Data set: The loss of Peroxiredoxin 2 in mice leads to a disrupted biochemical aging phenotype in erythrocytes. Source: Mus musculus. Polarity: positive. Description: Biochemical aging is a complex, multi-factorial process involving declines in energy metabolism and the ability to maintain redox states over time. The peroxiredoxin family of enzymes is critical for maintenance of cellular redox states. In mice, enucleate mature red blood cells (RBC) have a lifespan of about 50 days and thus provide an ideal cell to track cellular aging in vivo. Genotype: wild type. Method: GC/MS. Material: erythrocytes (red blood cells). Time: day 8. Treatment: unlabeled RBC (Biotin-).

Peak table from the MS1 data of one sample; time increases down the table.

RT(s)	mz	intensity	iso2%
329	211.0	1.1e5	-
329	120.2	6.3e4	-
331	57.8	1.1e5	-
331	102.2	7.9e4	-
331	55.0	6.7e4	-
332	81.0	6.6e4	-
332	206.6	2.5e5	-
332	392.1	1.4e5	-
333	83.9	7.3e4	-
333	117.1	6.5e4	-
333	191.1	1.6e5	-
333	209.1	1.5e5	29
333	192.1	1.4e5	-
333	204.7	1.2e5	-
333	168.3	1.1e5	-
333	145.2	7.5e4	-
333	71.2	6.7e4	-
333	86.2	6.1e4	-
333	247.3	5.8e4	-
334	205.2	2.5e5	-
334	220.3	2.4e5	-
334	224.0	2.1e5	-
334	216.1	1.6e5	-
334	59.2	1.4e5	-
334	336.3	1.3e5	12
334	193.2	1.2e5	-
334	133.0	1.1e5	-
334	189.2	1.1e5	-
334	167.9	1.1e5	-
334	206.1	1.0e5	-
334	252.1	9.9e4	-
334	172.1	9.1e4	-
334	151.1	8.3e4	-
334	232.2	7.9e4	-
334	218.3	7.8e4	-
334	101.2	6.9e4	-
334	102.9	6.2e4	-
334	146.4	1.4e5	-
334	100.0	1.3e5	-
334	190.1	9.5e4	-
334	133.3	7.6e4	-
334	58.2	7.2e4	-
334	207.8	6.4e4	-
334	219.5	6.2e4	-
334	70.0	6.1e4	-
337	198.1	1.7e5	-
338	100.1	1.4e5	-
338	130.8	1.3e5	-
338	267.2	8.6e4	-
338	221.2	2.4e5	25
338	133.0	2.3e5	-
338	131.1	2.1e5	-
338	150.2	2.1e5	-
338	243.1	1.9e5	-
338	152.1	1.8e5	-
338	145.0	1.7e5	-
338	58.1	1.4e5	-
338	59.1	1.4e5	-
338	104.0	1.4e5	-
338	206.4	1.4e5	-
338	266.1	1.0e5	-
338	242.2	1.0e5	-
338	168.0	1.0e5	-
338	157.9	9.6e4	-
338	153.1	9.0e4	21
338	316.2	7.6e4	-
338	224.0	7.5e4	-
338	189.2	7.1e4	-
338	116.1	6.7e4	-
338	102.1	6.4e4	-
338	80.9	6.3e4	-
338	195.2	5.9e4	-
338	177.1	2.2e5	-
338	145.9	1.6e5	-
338	150.6	1.5e5	-
338	135.0	9.1e4	-
338	173.2	9.0e4	-
338	119.1	8.7e4	-
338	178.0	8.5e4	-
338	71.0	7.2e4	-
338	70.2	7.1e4	-
338	265.3	6.8e4	-
338	61.0	6.4e4	-
338	146.4	2.5e5	-
338	117.0	9.1e4	-
338	119.3	7.8e4	-
338	86.1	6.9e4	-
340	95.7	8.2e4	-
340	96.2	9.8e4	-
340	145.9	7.0e4	-
341	170.1	6.9e4	-
341	76.7	8.2e4	-
341	99.2	6.6e4	-
342	148.2	9.9e4	-
342	56.1	8.4e4	-
342	190.5	6.7e4	-
342	72.2	2.1e5	-
342	188.2	1.2e5	-
342	85.9	7.9e4	-
342	133.3	7.7e4	-
342	86.1	7.6e4	-
343	143.2	8.4e4	-
343	96.0	6.3e4	-
343	217.6	6.1e4	-
343	218.2	1.1e5	-
344	120.1	7.2e4	-
344	206.1	6.3e4	-
344	130.1	2.3e5	-
344	174.1	1.2e5	9
344	117.1	7.5e4	-
344	131.1	6.9e4	-
345	202.2	1.1e5	-
347	281.1	1.7e5	-
347	133.1	1.0e5	-
348	206.2	7.3e4	-
349	253.3	8.2e4	-
349	281.3	1.3e5	-
350	170.0	8.2e4	-
350	191.2	1.4e5	-
350	206.5	1.3e5	-
351	133.2	8.6e4	-
351	96.2	7.4e4	-
352	221.2	8.2e4	-
353	66.1	7.9e4	-
353	207.9	8.3e4	-
354	59.1	6.8e4	-
354	96.2	5.9e4	-
354	281.1	1.4e5	-
355	145.7	6.5e4	-
355	146.3	1.2e5	-
355	69.0	9.7e4	-
356	68.6	6.5e4	-
357	69.3	6.3e4	-
357	188.1	9.0e4	-
357	206.1	8.3e4	-
359	206.5	1.2e5	-
360	188.5	1.9e5	-
360	130.0	1.3e5	-
360	149.1	8.4e4	-
360	59.1	7.6e4	-
360	148.2	2.4e5	-
360	170.1	9.3e4	-
360	131.0	7.7e4	-
360	56.0	6.6e4	-
360	74.1	2.0e5	-
360	146.3	1.8e5	-
360	171.2	1.7e5	-
360	72.1	1.3e5	-
360	188.1	1.3e5	-
360	66.1	1.2e5	-
360	132.1	8.2e4	-
360	100.0	6.4e4	-
361	133.1	8.8e4	-
361	282.2	5.9e4	-
361	120.1	5.9e4	-
362	209.1	1.1e5	-
362	123.1	8.3e4	-
362	78.0	6.0e4	-
362	206.3	8.8e4	-
362	179.2	8.1e4	-
362	192.2	1.6e5	-
362	163.2	9.4e4	-
363	205.9	8.7e4	-
364	99.9	6.3e4	-
365	191.1	1.7e5	-
365	77.5	8.5e4	-
366	76.1	9.8e4	-
366	68.7	7.2e4	-
366	282.2	9.0e4	-
366	205.8	8.1e4	-
368	100.1	2.0e5	-
368	128.1	1.8e5	-
368	66.1	6.9e4	-
368	70.1	8.1e4	-
369	190.8	6.7e4	-
369	201.3	1.1e5	-
370	174.2	2.8e5	-
370	99.5	8.1e4	-
371	176.2	2.7e5	-
371	280.6	2.3e5	-
371	310.7	2.2e5	-
371	187.3	1.2e5	-
371	309.6	1.0e5	-
371	167.9	7.9e4	-
371	341.1	7.8e4	-
371	83.9	7.8e4	-
371	217.2	6.1e4	-
371	114.1	2.8e5	-
371	106.1	2.2e5	-
371	144.1	1.8e5	-
371	187.8	1.7e5	-
371	101.0	1.6e5	-
371	307.9	1.3e5	-
371	88.2	1.3e5	-
371	100.3	1.3e5	-
371	289.9	1.2e5	-
371	308.7	1.2e5	-
371	305.1	1.2e5	-
371	86.0	1.1e5	-
371	128.8	9.9e4	-
